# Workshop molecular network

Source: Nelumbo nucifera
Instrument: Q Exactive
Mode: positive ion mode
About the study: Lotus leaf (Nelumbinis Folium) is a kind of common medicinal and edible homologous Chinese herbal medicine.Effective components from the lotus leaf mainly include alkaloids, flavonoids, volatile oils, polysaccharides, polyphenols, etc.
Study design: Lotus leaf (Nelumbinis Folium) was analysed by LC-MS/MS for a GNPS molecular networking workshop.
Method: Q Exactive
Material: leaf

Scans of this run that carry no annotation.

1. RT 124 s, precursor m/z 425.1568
# INTENSE [over 33%]
90.977; 80.948; 220.934; 279.039; 261.027
# MODERATE [8 to 33%]
96.922; 158.996; 219.017; 107.967; 243.017; 170.996; 231.017; 82.945; 201.006; 237.027; 365.104; 321.049; 106.951; 291.039; 98.919
# FAINT [up to 8%]
309.050; 177.007

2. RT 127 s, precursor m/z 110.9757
# INTENSE [over 33%]
56.965; 79.018
# MODERATE [8 to 33%]
70.981; 70.013; 88.023; 60.958
# FAINT [up to 8%]
91.024; 58.998; 70.998; 77.009; 83.026; 98.976; 69.070; 70.942; 67.055; 88.991; 55.055; 100.025; 97.008; 89.008; 71.941; 83.008

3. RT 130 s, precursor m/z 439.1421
# INTENSE [over 33%]
439.144
# MODERATE [8 to 33%]
277.089; 80.948; 90.977
# FAINT [up to 8%]
107.967; 96.922; 82.945; 278.092; 158.964; 219.017; 307.114; 203.052; 98.919; 210.951; 246.949; 216.923; 177.024; 192.939; 150.998; 279.039; 158.996; 106.951

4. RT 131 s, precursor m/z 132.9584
# INTENSE [over 33%]
68.983; 119.019; 86.993; 101.009
# MODERATE [8 to 33%]
84.960; 82.014; 105.003; 86.097; 118.967; 100.025; 69.983; 98.976; 116.972; 120.020; 73.014
# FAINT [up to 8%]
72.938; 87.994; 102.009; 57.935; 91.024; 56.965; 74.024

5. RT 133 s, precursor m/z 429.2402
# INTENSE [over 33%]
80.948; 90.977; 158.964; 107.967
# MODERATE [8 to 33%]
248.113; 82.945; 98.984; 226.951; 96.922; 164.920; 230.102; 150.997; 219.017; 427.194; 98.919; 104.993; 261.027; 279.038; 177.024; 158.996; 135.002
# FAINT [up to 8%]
191.040

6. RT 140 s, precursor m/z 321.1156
# INTENSE [over 33%]
321.115
# MODERATE [8 to 33%]
80.948; 319.100
# FAINT [up to 8%]
107.967; 90.977; 156.933; 158.996; 203.053; 82.945; 192.978; 174.944; 166.963; 150.998; 64.978; 245.062; 62.982; 186.944; 203.023; 170.996; 221.033; 98.976; 319.136

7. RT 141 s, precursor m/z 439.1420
# INTENSE [over 33%]
439.145
# MODERATE [8 to 33%]
277.089; 80.948; 90.977; 107.967
# FAINT [up to 8%]
82.945; 158.964; 278.091; 96.922; 150.998; 98.919; 307.115; 246.949; 64.978; 216.922; 203.052; 218.954; 176.066; 149.018; 62.982; 150.055; 210.951

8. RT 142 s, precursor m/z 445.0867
# INTENSE [over 33%]
219.017; 80.948; 158.996; 279.039; 170.996; 265.023; 107.967; 189.007; 249.027
# MODERATE [8 to 33%]
90.977; 174.991; 73.047; 91.058; 237.027; 231.017; 82.945; 177.007; 266.033; 144.981; 167.055; 96.922; 359.029

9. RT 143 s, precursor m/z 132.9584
# INTENSE [over 33%]
68.983; 119.019; 86.993; 101.009; 84.960; 86.097
# MODERATE [8 to 33%]
105.003; 82.014; 100.025; 118.967; 98.976; 69.983; 116.972; 120.020; 72.938; 87.994
# FAINT [up to 8%]
73.014; 91.024; 115.964; 102.009; 57.935; 56.966

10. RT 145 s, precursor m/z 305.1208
# INTENSE [over 33%]
305.120; 90.977; 107.967
# MODERATE [8 to 33%]
174.038; 80.948; 82.945; 150.998; 158.996; 185.092; 176.066
# FAINT [up to 8%]
143.019; 183.953; 161.029; 210.950; 181.008; 177.025; 84.960; 62.982; 185.071; 143.031; 303.108; 219.018

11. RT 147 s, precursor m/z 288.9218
# INTENSE [over 33%]
90.977
# MODERATE [8 to 33%]
107.967; 87.977; 191.039; 200.044; 287.110
# FAINT [up to 8%]
150.997; 80.948; 166.962; 135.003; 82.945; 164.920; 220.935; 107.049; 158.996; 161.028; 164.070; 155.029

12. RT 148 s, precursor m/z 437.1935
# INTENSE [over 33%]
80.948; 90.977; 107.967; 277.089
# MODERATE [8 to 33%]
158.964; 96.922; 216.922; 149.018; 164.920; 82.945; 98.919; 64.978
# FAINT [up to 8%]
104.992; 135.003; 437.192; 307.115; 147.002; 176.065; 219.017; 175.954; 200.974; 62.982

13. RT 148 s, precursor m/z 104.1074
# INTENSE [over 33%]
104.107; 84.960
# MODERATE [8 to 33%]
60.081; 56.965; 72.938; 70.981; 68.983; 86.993
# FAINT [up to 8%]
87.044; 71.952; 70.998

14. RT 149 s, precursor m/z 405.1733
# INTENSE [over 33%]
405.173; 80.948; 107.967
# MODERATE [8 to 33%]
90.977; 82.945; 64.978; 135.003; 176.066; 62.982
# FAINT [up to 8%]
220.934; 149.018; 96.922; 200.974; 104.992; 158.965; 150.998; 123.941; 359.025; 177.000; 164.919; 199.991; 202.978

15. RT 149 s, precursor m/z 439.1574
# INTENSE [over 33%]
439.152
# MODERATE [8 to 33%]
80.948; 90.977; 107.967; 277.089; 82.945; 158.964
# FAINT [up to 8%]
216.923; 149.018; 96.922; 98.919; 150.997; 64.978; 176.065; 203.053; 135.003; 175.954; 246.951; 307.115; 218.920; 278.093; 62.982

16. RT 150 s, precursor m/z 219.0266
# INTENSE [over 33%]
82.945; 90.977; 133.037; 80.948; 203.052
# MODERATE [8 to 33%]
146.069; 160.084; 117.042; 98.976; 176.116; 84.960; 191.086; 217.104
# FAINT [up to 8%]
161.092; 205.159; 155.070; 62.982; 203.143; 116.986; 173.081; 104.992; 217.068

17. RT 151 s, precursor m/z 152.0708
# INTENSE [over 33%]
119.019; 84.960; 104.963
# MODERATE [8 to 33%]
101.009; 121.016; 86.993; 120.020; 68.983; 105.003; 137.029; 90.948; 152.070; 101.950; 72.938; 133.034; 88.969
# FAINT [up to 8%]
104.948; 88.953; 122.974; 106.964; 102.970; 103.006

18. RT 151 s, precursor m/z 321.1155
# INTENSE [over 33%]
321.115
# MODERATE [8 to 33%]
107.967; 80.948; 319.100; 90.977
# FAINT [up to 8%]
82.945; 203.052; 156.934; 158.996; 135.003; 184.889; 62.982; 64.978; 150.998; 149.019; 184.980; 164.921; 218.868; 176.064; 174.944; 226.943; 234.950

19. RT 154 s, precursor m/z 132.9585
# INTENSE [over 33%]
68.983; 119.019; 86.993; 86.097; 101.009; 84.960
# MODERATE [8 to 33%]
105.003; 82.014; 100.025; 118.967; 69.983; 116.972; 98.976; 120.020; 72.938; 73.014
# FAINT [up to 8%]
87.994; 102.009; 91.024; 56.943; 57.935; 68.943

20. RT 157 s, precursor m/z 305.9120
# INTENSE [over 33%]
90.977; 107.967; 174.038
# MODERATE [8 to 33%]
80.948
# FAINT [up to 8%]
82.945; 176.066; 164.920; 181.008; 62.982; 150.997; 96.922; 84.960

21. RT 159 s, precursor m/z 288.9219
# INTENSE [over 33%]
90.977
# MODERATE [8 to 33%]
107.967; 287.111; 87.977; 80.948; 150.998
# FAINT [up to 8%]
164.920; 220.934; 107.049; 82.945; 135.003

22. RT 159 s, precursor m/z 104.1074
# INTENSE [over 33%]
84.960; 104.107
# MODERATE [8 to 33%]
56.965; 72.938; 60.081; 86.993; 68.983; 70.981; 71.952
# FAINT [up to 8%]
87.044; 90.948; 70.998

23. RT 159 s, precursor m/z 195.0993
# INTENSE [over 33%]
98.976; 131.001; 149.012; 193.104; 84.960; 138.066; 116.986; 80.948; 64.978; 62.982; 177.006; 177.090
# MODERATE [8 to 33%]
56.965; 132.958; 100.991; 104.964; 150.969; 119.008; 166.983; 114.956; 161.011; 107.967

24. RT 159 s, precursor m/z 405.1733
# INTENSE [over 33%]
405.173; 80.948; 107.967
# MODERATE [8 to 33%]
90.977; 82.945; 176.065; 64.978; 149.018; 135.003; 200.975; 220.934; 62.982
# FAINT [up to 8%]
211.018; 123.941; 158.963; 199.990; 147.003; 184.979; 164.920; 104.992; 268.962; 96.922

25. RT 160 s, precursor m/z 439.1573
# INTENSE [over 33%]
439.155; 80.948; 90.977
# MODERATE [8 to 33%]
107.967; 158.964; 82.945; 149.018
# FAINT [up to 8%]
216.923; 277.090; 64.978; 175.954; 307.115; 135.003; 96.922; 218.921; 98.919; 150.997; 200.975; 226.952; 164.920; 176.065; 62.982

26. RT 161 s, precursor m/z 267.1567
# INTENSE [over 33%]
136.062; 219.080; 251.106; 267.156
# MODERATE [8 to 33%]
80.948; 248.112; 191.085; 200.975; 220.085; 132.987; 265.140
# FAINT [up to 8%]
82.945; 230.102; 158.963; 84.960; 237.091; 252.110; 62.982; 98.975; 199.990; 88.998; 64.978

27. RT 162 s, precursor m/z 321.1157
# INTENSE [over 33%]
321.115; 107.967; 80.948; 90.977
# MODERATE [8 to 33%]
82.945; 64.978; 128.953; 62.982; 319.099
# FAINT [up to 8%]
135.003; 184.889; 149.018; 184.979; 104.992; 123.941; 164.919; 156.934; 226.945; 319.134; 150.997; 194.935; 132.987

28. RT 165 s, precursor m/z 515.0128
# INTENSE [over 33%]
107.967; 90.977; 158.964; 377.017; 80.948
# MODERATE [8 to 33%]
226.951; 395.028; 375.001; 175.955; 149.018; 82.945; 359.009; 272.065; 378.022; 85.029; 96.922; 164.921; 243.942; 176.065; 123.941; 150.997; 278.895

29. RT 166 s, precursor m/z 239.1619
# INTENSE [over 33%]
90.977; 239.161; 104.993
# MODERATE [8 to 33%]
107.967; 144.987; 62.982; 80.948; 84.960; 82.945
# FAINT [up to 8%]
64.978; 95.086; 118.971; 103.013; 156.987; 180.894; 109.101; 57.070; 161.012; 120.987; 221.012

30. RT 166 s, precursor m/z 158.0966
# INTENSE [over 33%]
116.047; 158.096; 90.977
# MODERATE [8 to 33%]
113.964; 72.938
# FAINT [up to 8%]
84.960; 53.039; 131.974
